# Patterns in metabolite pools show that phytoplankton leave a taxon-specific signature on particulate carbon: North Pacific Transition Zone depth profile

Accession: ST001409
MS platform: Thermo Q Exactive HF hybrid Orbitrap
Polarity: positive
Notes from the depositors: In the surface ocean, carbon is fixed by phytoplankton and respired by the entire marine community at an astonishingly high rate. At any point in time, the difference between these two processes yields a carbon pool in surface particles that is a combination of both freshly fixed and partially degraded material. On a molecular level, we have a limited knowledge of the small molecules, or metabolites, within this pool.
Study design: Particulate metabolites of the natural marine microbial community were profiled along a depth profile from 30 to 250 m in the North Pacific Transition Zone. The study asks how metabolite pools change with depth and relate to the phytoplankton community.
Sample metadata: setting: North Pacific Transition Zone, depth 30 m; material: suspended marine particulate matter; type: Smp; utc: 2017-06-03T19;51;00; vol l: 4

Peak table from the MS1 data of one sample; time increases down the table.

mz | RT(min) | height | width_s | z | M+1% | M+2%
241.003 | 5.53 | 1.7e5 | 21 | - | - | -
137.971 | 5.55 | 4.3e5 | 13 | - | - | -
138.174 | 5.55 | 3.3e5 | 15 | - | - | -
141.062 | 5.55 | 2.5e5 | 20 | - | - | -
349.143 | 5.55 | 2.5e5 | 17 | - | - | -
137.047 | 5.55 | 2.2e5 | 4 | - | - | -
227.139 | 5.55 | 1.1e5 | 77 | - | - | -
84.058 | 5.55 | 1.0e5 | 326 | - | - | -
137.968 | 5.56 | 3.4e5 | 15 | - | - | -
279.890 | 5.56 | 2.6e5 | 69 | - | - | -
138.205 | 5.56 | 1.6e5 | 17 | - | - | -
231.113 | 5.56 | 1.3e5 | 12 | - | - | -
129.103 | 5.56 | 1.1e5 | 5 | - | - | -
214.099 | 5.58 | 2.2e5 | 4 | - | - | -
79.042 | 5.58 | 2.2e5 | 9 | - | - | -
297.085 | 5.58 | 2.0e5 | 8 | - | - | -
151.087 | 5.58 | 1.6e5 | 241 | - | - | -
160.037 | 5.59 | 3.4e5 | 20 | - | - | -
91.042 | 5.59 | 1.5e5 | 22 | - | - | -
238.914 | 5.59 | 9.3e4 | 5 | - | - | -
187.123 | 5.59 | 8.5e4 | 7 | - | - | -
308.161 | 5.61 | 3.2e5 | 17 | - | - | -
249.135 | 5.61 | 2.5e5 | 13 | - | - | -
329.936 | 5.61 | 1.8e5 | 21 | - | - | -
150.103 | 5.61 | 1.4e5 | 35 | - | - | -
531.672 | 5.61 | 1.0e5 | 12 | - | - | -
78.035 | 5.62 | 4.1e5 | 16 | - | - | -
137.935 | 5.62 | 3.6e5 | 16 | - | - | -
79.042 | 5.62 | 1.9e5 | 8 | - | - | -
619.181 | 5.62 | 1.8e5 | 12 | - | - | -
369.018 | 5.62 | 1.4e5 | 10 | - | - | -
70.066 | 5.62 | 8.5e4 | 19 | - | - | -
312.910 | 5.62 | 7.6e4 | 32 | - | - | -
347.037 | 5.64 | 1.9e5 | 12 | - | - | -
637.216 | 5.64 | 1.1e5 | 14 | - | - | -
311.070 | 5.64 | 9.8e4 | 9 | - | - | -
110.060 | 5.65 | 2.7e5 | 20 | - | - | -
580.106 | 5.65 | 2.4e5 | 11 | 1 | 22 | -
92.050 | 5.65 | 1.9e5 | 18 | - | - | -
140.055 | 5.65 | 1.8e5 | 22 | - | - | -
227.533 | 5.65 | 1.6e5 | 6 | - | - | -
219.134 | 5.65 | 1.4e5 | 19 | - | - | -
138.102 | 5.65 | 1.4e5 | 24 | - | - | -
138.095 | 5.65 | 1.1e5 | 5 | - | - | -
82.053 | 5.65 | 1.0e5 | 21 | - | - | -
97.048 | 5.65 | 9.7e4 | 4 | - | - | -
84.058 | 5.65 | 8.7e4 | 7 | - | - | -
196.004 | 5.67 | 4.5e5 | 16 | - | - | -
618.179 | 5.67 | 4.1e5 | 15 | - | - | -
138.175 | 5.67 | 3.5e5 | 7 | - | - | -
92.037 | 5.68 | 3.6e5 | 377 | - | - | -
373.197 | 5.68 | 1.1e5 | 47 | - | - | -
189.113 | 5.68 | 1.0e5 | 61 | - | - | -
130.967 | 5.68 | 1.0e5 | 4 | - | - | -
401.248 | 5.70 | 1.5e5 | 62 | - | - | -
428.276 | 5.70 | 1.3e5 | 29 | - | - | -
339.101 | 5.70 | 1.3e5 | 9 | - | - | -
397.912 | 5.70 | 1.3e5 | 57 | - | - | -
353.207 | 5.70 | 1.1e5 | 62 | - | - | -
426.128 | 5.70 | 9.7e4 | 8 | - | - | -
219.080 | 5.70 | 9.6e4 | 6 | - | - | -
175.108 | 5.70 | 9.3e4 | 38 | - | - | -
370.234 | 5.71 | 8.7e4 | 71 | - | - | -
91.030 | 5.71 | 8.0e4 | 17 | - | - | -
225.160 | 5.71 | 6.5e4 | 6 | - | - | -
238.915 | 5.71 | 5.6e4 | 37 | - | - | -
160.097 | 5.73 | 1.3e5 | 61 | - | - | -
167.007 | 5.73 | 9.0e4 | 63 | - | - | -
72.045 | 5.73 | 9.0e4 | 8 | - | - | -
314.146 | 5.73 | 8.7e4 | 12 | - | - | -
168.077 | 5.74 | 1.2e5 | 59 | - | - | -
500.193 | 5.74 | 6.7e4 | 30 | - | - | -
86.097 | 5.74 | 5.9e4 | 59 | - | - | -
382.201 | 5.74 | 5.2e4 | 36 | - | - | -
166.073 | 5.76 | 1.5e5 | 13 | - | - | -
253.093 | 5.76 | 1.2e5 | 36 | - | - | -
167.093 | 5.76 | 8.8e4 | 12 | - | - | -
391.284 | 5.76 | 7.9e4 | 62 | - | - | -
107.061 | 5.76 | 7.8e4 | 58 | - | - | -
272.970 | 5.76 | 7.1e4 | 55 | - | - | -
109.102 | 5.76 | 6.1e4 | 48 | - | - | -
447.161 | 5.76 | 5.8e4 | 5 | - | - | -
256.093 | 5.76 | 4.9e4 | 8 | - | - | -
71.061 | 5.76 | 4.8e4 | 19 | - | - | -
338.342 | 5.77 | 3.9e5 | 59 | - | - | -
228.196 | 5.77 | 1.1e5 | 57 | - | - | -
243.207 | 5.77 | 6.4e4 | 54 | - | - | -
269.161 | 5.77 | 5.4e4 | 31 | - | - | -
136.022 | 5.77 | 4.9e4 | 8 | - | - | -
268.104 | 5.79 | 7.4e4 | 38 | - | - | -
134.090 | 5.80 | 1.4e5 | 6 | - | - | -
445.667 | 5.80 | 8.4e4 | 32 | - | - | -
127.070 | 5.80 | 8.0e4 | 30 | - | - | -
278.211 | 5.80 | 7.1e4 | 60 | - | - | -
131.163 | 5.80 | 6.8e4 | 49 | - | - | -
119.126 | 5.80 | 6.4e4 | 10 | - | - | -
199.181 | 5.80 | 5.7e4 | 41 | - | - | -
339.921 | 5.80 | 5.2e4 | 45 | - | - | -
171.084 | 5.82 | 9.3e4 | 54 | - | - | -
133.084 | 5.82 | 8.5e4 | 17 | - | - | -
231.116 | 5.82 | 8.4e4 | 70 | - | - | -
182.105 | 5.82 | 6.2e4 | 15 | - | - | -
478.147 | 5.82 | 6.0e4 | 16 | - | - | -
416.987 | 5.82 | 5.3e4 | 12 | - | - | -
182.129 | 5.82 | 5.1e4 | 50 | - | - | -
216.124 | 5.82 | 4.9e4 | 16 | - | - | -
204.113 | 5.82 | 4.7e4 | 15 | - | - | -
277.890 | 5.83 | 1.8e5 | 75 | - | - | -
135.097 | 5.83 | 1.2e5 | 25 | - | - | -
182.109 | 5.83 | 9.2e4 | 15 | - | - | -
141.102 | 5.83 | 6.2e4 | 14 | - | - | -
145.097 | 5.83 | 4.5e4 | 41 | - | - | -
551.709 | 5.83 | 4.5e4 | 4 | - | - | -
112.076 | 5.85 | 9.1e4 | 57 | - | - | -
175.098 | 5.85 | 7.1e4 | 56 | - | - | -
188.128 | 5.85 | 4.6e4 | 12 | - | - | -
313.996 | 5.85 | 4.4e4 | 6 | - | - | -
405.200 | 5.87 | 8.8e4 | 43 | - | - | -
395.161 | 5.87 | 8.6e4 | 28 | - | - | -
230.060 | 5.88 | 8.7e4 | 33 | - | - | -
195.081 | 5.90 | 2.1e5 | 44 | - | - | -
130.086 | 5.90 | 1.1e5 | 63 | - | - | -
180.096 | 5.90 | 1.0e5 | 18 | - | - | -
339.345 | 5.90 | 9.2e4 | 60 | - | - | -
75.056 | 5.90 | 9.2e4 | 54 | - | - | -
87.092 | 5.90 | 6.5e4 | 55 | - | - | -
147.977 | 5.90 | 4.8e4 | 30 | - | - | -
152.118 | 5.90 | 4.8e4 | 11 | - | - | -
282.279 | 5.91 | 3.0e5 | 57 | - | - | -
190.108 | 5.91 | 2.9e5 | 29 | - | - | -
236.073 | 5.91 | 1.0e5 | 31 | - | - | -
88.051 | 5.91 | 5.9e4 | 56 | - | - | -
105.070 | 5.91 | 5.6e4 | 24 | - | - | -
163.087 | 5.91 | 5.4e4 | 53 | - | - | -
143.027 | 5.91 | 5.2e4 | 22 | - | - | -
148.087 | 5.93 | 1.1e5 | 57 | - | - | -
170.100 | 5.93 | 7.1e4 | 54 | - | - | -
194.129 | 5.93 | 6.3e4 | 54 | - | - | -
144.081 | 5.94 | 2.5e5 | 28 | - | - | -
96.056 | 5.94 | 7.5e4 | 63 | - | - | -
89.108 | 5.94 | 6.1e4 | 43 | - | - | -
656.253 | 5.96 | 3.2e5 | 45 | - | - | -
344.154 | 5.96 | 2.2e5 | 40 | - | - | -
91.055 | 5.96 | 1.6e5 | 37 | - | - | -
105.074 | 5.96 | 5.1e4 | 54 | - | - | -
250.051 | 5.97 | 2.0e5 | 45 | - | - | -
446.168 | 5.97 | 1.5e5 | 32 | - | - | -
107.050 | 5.97 | 1.3e5 | 32 | - | - | -
149.060 | 5.97 | 1.2e5 | 32 | - | - | -
167.083 | 5.97 | 5.7e4 | 20 | - | - | -
656.754 | 5.97 | 5.6e4 | 12 | - | - | -
119.069 | 5.97 | 5.1e4 | 30 | - | - | -
377.174 | 5.99 | 2.0e5 | 27 | 1 | 22 | -
257.165 | 5.99 | 9.1e4 | 58 | - | - | -
207.113 | 5.99 | 7.4e4 | 39 | - | - | -
122.071 | 6.00 | 1.6e5 | 54 | - | - | -
416.067 | 6.00 | 1.4e5 | 35 | - | - | -
137.082 | 6.00 | 8.3e4 | 29 | - | - | -
190.086 | 6.00 | 6.0e4 | 31 | - | - | -
167.118 | 6.00 | 4.9e4 | 50 | - | - | -
336.148 | 6.00 | 4.5e4 | 15 | - | - | -
124.112 | 6.00 | 4.4e4 | 25 | - | - | -
210.050 | 6.03 | 5.3e4 | 26 | - | - | -
251.991 | 6.05 | 9.9e4 | 60 | - | - | -
551.709 | 6.05 | 5.9e4 | 19 | - | - | -
196.145 | 6.05 | 4.8e4 | 49 | - | - | -
222.149 | 6.05 | 4.6e4 | 46 | - | - | -
339.621 | 6.06 | 1.7e5 | 30 | - | - | -
165.102 | 6.06 | 1.0e5 | 55 | - | - | -
104.058 | 6.06 | 8.2e4 | 21 | - | - | -
162.076 | 6.08 | 1.9e5 | 37 | - | - | -
275.075 | 6.08 | 7.3e4 | 26 | - | - | -
421.138 | 6.08 | 6.2e4 | 23 | - | - | -
181.097 | 6.08 | 6.0e4 | 56 | - | - | -
174.137 | 6.10 | 2.4e5 | 26 | - | - | -
128.131 | 6.10 | 1.4e5 | 26 | - | - | -
125.090 | 6.10 | 1.2e5 | 62 | - | - | -
131.049 | 6.10 | 9.5e4 | 21 | - | - | -
195.123 | 6.10 | 6.9e4 | 61 | - | - | -
317.182 | 6.10 | 6.2e4 | 24 | - | - | -
447.161 | 6.10 | 5.9e4 | 26 | - | - | -
126.078 | 6.11 | 1.6e5 | 25 | - | - | -
550.709 | 6.11 | 1.6e5 | 29 | 2 | 57 | -
84.045 | 6.11 | 1.2e5 | 66 | - | - | -
178.098 | 6.11 | 7.6e4 | 56 | - | - | -
140.118 | 6.11 | 7.0e4 | 54 | - | - | -
344.190 | 6.11 | 6.4e4 | 28 | - | - | -
331.201 | 6.11 | 5.0e4 | 48 | - | - | -
276.156 | 6.11 | 4.6e4 | 23 | - | - | -
242.284 | 6.11 | 4.3e4 | 7 | - | - | -
200.049 | 6.13 | 4.6e5 | 49 | - | - | -
127.062 | 6.13 | 8.5e4 | 54 | - | - | -
190.097 | 6.13 | 8.3e4 | 51 | - | - | -
127.033 | 6.13 | 8.2e4 | 37 | - | - | -
114.128 | 6.13 | 6.0e4 | 35 | - | - | -
175.087 | 6.13 | 5.6e4 | 48 | - | - | -
216.124 | 6.13 | 5.3e4 | 28 | - | - | -
193.028 | 6.16 | 5.6e4 | 11 | - | - | -
657.256 | 6.17 | 1.1e5 | 34 | - | - | -
87.056 | 6.17 | 9.7e4 | 57 | - | - | -
228.098 | 6.17 | 4.9e4 | 16 | - | - | -
167.101 | 6.17 | 4.4e4 | 6 | - | - | -
114.066 | 6.19 | 7.2e4 | 53 | - | - | -
134.071 | 6.19 | 7.1e4 | 49 | - | - | -
283.282 | 6.19 | 6.9e4 | 53 | - | - | -
96.058 | 6.19 | 6.6e4 | 53 | - | - | -
656.754 | 6.19 | 4.3e4 | 4 | - | - | -
204.113 | 6.19 | 4.3e4 | 24 | - | - | -
241.155 | 6.20 | 2.5e5 | 63 | - | - | -
192.123 | 6.20 | 2.0e5 | 29 | - | - | -
255.145 | 6.20 | 1.3e5 | 45 | - | - | -
158.045 | 6.20 | 6.2e4 | 24 | - | - | -
329.280 | 6.20 | 5.9e4 | 54 | - | - | -
116.071 | 6.20 | 5.9e4 | 53 | - | - | -
343.186 | 6.22 | 2.6e5 | 47 | - | - | -
116.107 | 6.22 | 8.7e4 | 75 | - | - | -
153.074 | 6.22 | 8.2e4 | 57 | - | - | -
101.108 | 6.22 | 8.2e4 | 58 | - | - | -
98.061 | 6.22 | 6.6e4 | 62 | - | - | -
148.097 | 6.22 | 6.2e4 | 50 | - | - | -
211.300 | 6.22 | 5.0e4 | 8 | - | - | -
122.060 | 6.22 | 4.5e4 | 18 | - | - | -
213.094 | 6.23 | 1.6e5 | 6 | - | - | -
97.040 | 6.23 | 9.7e4 | 63 | - | - | -
204.124 | 6.23 | 6.7e4 | 47 | - | - | -
208.108 | 6.23 | 4.6e4 | 44 | - | - | -
163.133 | 6.25 | 7.0e4 | 56 | - | - | -
114.092 | 6.26 | 4.4e5 | 33 | - | - | -
188.958 | 6.26 | 3.5e5 | 75 | - | - | -
136.087 | 6.26 | 2.7e5 | 67 | - | - | -
170.092 | 6.26 | 5.7e4 | 51 | - | - | -
276.155 | 6.26 | 5.2e4 | 18 | - | - | -
504.150 | 6.26 | 4.8e4 | 9 | - | - | -
153.139 | 6.26 | 4.6e4 | 26 | - | - | -
97.076 | 6.28 | 4.4e5 | 15 | - | - | -
131.118 | 6.28 | 2.1e5 | 62 | - | - | -
177.114 | 6.28 | 6.9e4 | 53 | - | - | -
285.030 | 6.28 | 5.6e4 | 51 | - | - | -
222.113 | 6.29 | 1.5e5 | 66 | - | - | -
129.066 | 6.29 | 1.3e5 | 61 | - | - | -
373.093 | 6.29 | 1.2e5 | 62 | - | - | -
243.149 | 6.29 | 1.1e5 | 61 | - | - | -
231.124 | 6.29 | 6.4e4 | 54 | - | - | -
285.181 | 6.29 | 5.3e4 | 42 | - | - | -
296.046 | 6.31 | 2.7e5 | 62 | - | - | -
144.066 | 6.31 | 1.7e5 | 55 | - | - | -
229.155 | 6.31 | 1.0e5 | 28 | - | - | -
280.264 | 6.31 | 9.7e4 | 54 | - | - | -
187.144 | 6.31 | 9.7e4 | 60 | - | - | -
170.118 | 6.31 | 7.6e4 | 59 | - | - | -
172.133 | 6.31 | 7.1e4 | 54 | - | - | -
195.088 | 6.31 | 6.5e4 | 53 | - | - | -
137.107 | 6.31 | 5.4e4 | 49 | - | - | -
288.144 | 6.31 | 5.2e4 | 37 | - | - | -
244.133 | 6.31 | 5.0e4 | 16 | - | - | -
357.098 | 6.31 | 4.8e4 | 43 | - | - | -
95.086 | 6.31 | 4.3e4 | 12 | - | - | -
237.090 | 6.32 | 5.2e4 | 14 | - | - | -
219.124 | 6.32 | 5.2e4 | 25 | - | - | -
138.091 | 6.32 | 4.8e4 | 38 | - | - | -
140.071 | 6.34 | 4.3e4 | 12 | - | - | -
155.082 | 6.37 | 3.1e5 | 25 | - | - | -
223.977 | 6.37 | 1.1e5 | 64 | - | - | -
179.093 | 6.37 | 6.4e4 | 55 | - | - | -
275.143 | 6.37 | 6.3e4 | 34 | - | - | -
242.223 | 6.37 | 5.7e4 | 51 | - | - | -
132.066 | 6.37 | 4.3e4 | 24 | - | - | -
96.064 | 6.38 | 4.5e5 | 56 | - | - | -
103.956 | 6.38 | 2.2e5 | 64 | - | - | -
220.118 | 6.38 | 2.1e5 | 38 | - | - | -
207.124 | 6.38 | 1.5e5 | 72 | - | - | -
163.098 | 6.38 | 1.4e5 | 60 | - | - | -
84.058 | 6.38 | 9.0e4 | 58 | - | - | -
246.134 | 6.38 | 6.4e4 | 52 | - | - | -
195.113 | 6.38 | 6.1e4 | 53 | - | - | -
152.047 | 6.38 | 6.0e4 | 51 | - | - | -
174.103 | 6.38 | 5.3e4 | 30 | - | - | -
187.108 | 6.40 | 9.1e4 | 56 | - | - | -
256.166 | 6.40 | 8.6e4 | 30 | - | - | -
211.144 | 6.40 | 7.1e4 | 28 | - | - | -
315.043 | 6.40 | 4.6e4 | 10 | - | - | -
96.081 | 6.41 | 6.5e4 | 46 | - | - | -
229.118 | 6.41 | 6.0e4 | 37 | - | - | -
113.084 | 6.41 | 5.7e4 | 55 | - | - | -
148.039 | 6.41 | 5.0e4 | 10 | - | - | -
174.113 | 6.41 | 4.5e4 | 10 | - | - | -
240.123 | 6.41 | 4.3e4 | 8 | - | - | -
198.113 | 6.41 | 4.3e4 | 19 | - | - | -
63.064 | 6.43 | 2.5e5 | 63 | - | - | -
60.082 | 6.43 | 5.2e4 | 22 | - | - | -
190.957 | 6.44 | 3.3e5 | 66 | - | - | -
259.255 | 6.44 | 6.1e4 | 36 | - | - | -
336.326 | 6.44 | 5.4e4 | 40 | - | - | -
202.108 | 6.44 | 5.3e4 | 51 | - | - | -
184.097 | 6.44 | 5.2e4 | 19 | - | - | -
155.118 | 6.44 | 4.9e4 | 11 | - | - | -
188.128 | 6.44 | 4.9e4 | 11 | - | - | -
167.101 | 6.44 | 4.5e4 | 6 | - | - | -
99.092 | 6.44 | 4.3e4 | 51 | - | - | -
124.039 | 6.46 | 8.8e4 | 62 | - | - | -
100.040 | 6.46 | 6.1e4 | 50 | - | - | -
130.123 | 6.46 | 6.0e4 | 53 | - | - | -
136.076 | 6.46 | 5.5e4 | 48 | - | - | -
421.233 | 6.46 | 4.5e4 | 24 | - | - | -
213.094 | 6.47 | 1.7e5 | 11 | - | - | -
142.098 | 6.47 | 8.3e4 | 57 | - | - | -
165.077 | 6.47 | 5.8e4 | 45 | - | - | -
128.071 | 6.47 | 5.7e4 | 54 | - | - | -
185.092 | 6.47 | 4.7e4 | 10 | - | - | -
190.050 | 6.47 | 4.7e4 | 28 | - | - | -
302.125 | 6.47 | 4.6e4 | 10 | - | - | -
130.159 | 6.49 | 4.5e5 | 395 | - | - | -
313.176 | 6.49 | 2.0e5 | 337 | - | - | -
225.207 | 6.49 | 1.9e5 | 72 | - | - | -
149.023 | 6.49 | 1.8e5 | 61 | - | - | -
156.077 | 6.49 | 1.6e5 | 48 | - | - | -
233.116 | 6.49 | 1.4e5 | 21 | - | - | -
159.028 | 6.49 | 1.2e5 | 24 | - | - | -
186.113 | 6.49 | 7.7e4 | 21 | - | - | -
191.093 | 6.49 | 7.5e4 | 55 | - | - | -
394.189 | 6.49 | 7.2e4 | 33 | - | - | -
254.100 | 6.49 | 7.1e4 | 22 | - | - | -
139.098 | 6.49 | 6.0e4 | 49 | - | - | -
313.143 | 6.49 | 5.7e4 | 56 | - | - | -
166.109 | 6.49 | 4.9e4 | 13 | - | - | -
166.097 | 6.50 | 3.3e5 | 35 | - | - | -
214.099 | 6.50 | 2.8e5 | 72 | - | - | -
156.102 | 6.50 | 2.3e5 | 22 | - | - | -
129.102 | 6.50 | 1.8e5 | 65 | - | - | -
142.086 | 6.50 | 1.7e5 | 54 | - | - | -
103.087 | 6.50 | 1.2e5 | 55 | - | - | -
205.118 | 6.50 | 1.2e5 | 55 | - | - | -
178.072 | 6.50 | 8.9e4 | 14 | - | - | -
399.912 | 6.50 | 8.2e4 | 54 | - | - | -
217.094 | 6.50 | 8.1e4 | 20 | - | - | -
186.076 | 6.50 | 7.6e4 | 17 | - | - | -
196.097 | 6.50 | 6.4e4 | 28 | - | - | -
214.108 | 6.50 | 5.7e4 | 16 | - | - | -
115.087 | 6.50 | 5.1e4 | 48 | - | - | -
152.118 | 6.50 | 4.3e4 | 33 | - | - | -
138.043 | 6.52 | 2.2e5 | 22 | - | - | -
181.170 | 6.52 | 2.1e5 | 392 | - | - | -
130.967 | 6.52 | 1.5e5 | 66 | - | - | -
102.067 | 6.52 | 1.4e5 | 54 | - | - | -
151.098 | 6.52 | 1.3e5 | 62 | - | - | -
167.093 | 6.52 | 1.2e5 | 40 | - | - | -
135.067 | 6.52 | 1.0e5 | 33 | - | - | -
240.142 | 6.52 | 8.6e4 | 56 | - | - | -
89.071 | 6.52 | 8.5e4 | 61 | - | - | -
193.109 | 6.52 | 7.6e4 | 57 | - | - | -
143.027 | 6.52 | 6.1e4 | 22 | - | - | -
163.075 | 6.52 | 5.3e4 | 46 | - | - | -
226.108 | 6.52 | 4.6e4 | 44 | - | - | -
244.119 | 6.52 | 4.6e4 | 7 | - | - | -
140.071 | 6.52 | 4.4e4 | 13 | - | - | -
196.108 | 6.53 | 1.9e5 | 18 | - | - | -
129.077 | 6.53 | 8.4e4 | 55 | - | - | -
169.097 | 6.53 | 7.1e4 | 54 | - | - | -
111.021 | 6.53 | 6.6e4 | 8 | - | - | -
123.055 | 6.53 | 6.3e4 | 53 | - | - | -
184.108 | 6.53 | 5.9e4 | 45 | - | - | -
164.093 | 6.53 | 5.9e4 | 21 | - | - | -
105.066 | 6.53 | 5.9e4 | 55 | - | - | -
71.061 | 6.53 | 5.0e4 | 32 | - | - | -
180.102 | 6.53 | 5.0e4 | 52 | - | - | -
170.129 | 6.53 | 5.0e4 | 48 | - | - | -
63.058 | 6.53 | 4.8e4 | 19 | - | - | -
146.081 | 6.53 | 4.6e4 | 9 | - | - | -
299.161 | 6.53 | 4.5e4 | 48 | - | - | -
225.123 | 6.53 | 4.4e4 | 51 | - | - | -
182.104 | 6.55 | 1.5e5 | 22 | - | - | -
210.160 | 6.55 | 1.5e5 | 242 | - | - | -
149.082 | 6.55 | 1.5e5 | 58 | - | - | -
162.103 | 6.55 | 9.3e4 | 53 | - | - | -
110.035 | 6.55 | 7.1e4 | 19 | - | - | -
214.065 | 6.55 | 5.5e4 | 54 | - | - | -
119.035 | 6.55 | 5.3e4 | 14 | - | - | -
152.071 | 6.55 | 5.3e4 | 35 | - | - | -
459.208 | 6.55 | 5.2e4 | 10 | - | - | -
210.124 | 6.55 | 4.9e4 | 5 | - | - | -
230.103 | 6.55 | 4.8e4 | 19 | - | - | -
113.091 | 6.56 | 2.4e5 | 62 | - | - | -
224.128 | 6.56 | 1.7e5 | 18 | - | - | -
300.192 | 6.56 | 1.5e5 | 30 | - | - | -
168.069 | 6.56 | 1.4e5 | 58 | - | - | -
239.111 | 6.56 | 1.3e5 | 16 | - | - | -
113.048 | 6.56 | 1.2e5 | 13 | - | - | -
443.206 | 6.56 | 9.9e4 | 26 | - | - | -
380.173 | 6.56 | 7.7e4 | 32 | - | - | -
108.081 | 6.56 | 5.6e4 | 52 | - | - | -
142.123 | 6.56 | 4.6e4 | 53 | - | - | -
212.895 | 6.56 | 4.4e4 | 10 | - | - | -
153.077 | 6.58 | 1.5e5 | 54 | - | - | -
168.150 | 6.58 | 1.4e5 | 18 | - | - | -
311.127 | 6.58 | 1.3e5 | 24 | - | - | -
274.151 | 6.58 | 1.1e5 | 44 | - | - | -
266.223 | 6.58 | 8.4e4 | 60 | - | - | -
183.161 | 6.58 | 7.3e4 | 25 | - | - | -
157.170 | 6.58 | 5.9e4 | 50 | - | - | -
240.109 | 6.58 | 5.0e4 | 14 | - | - | -
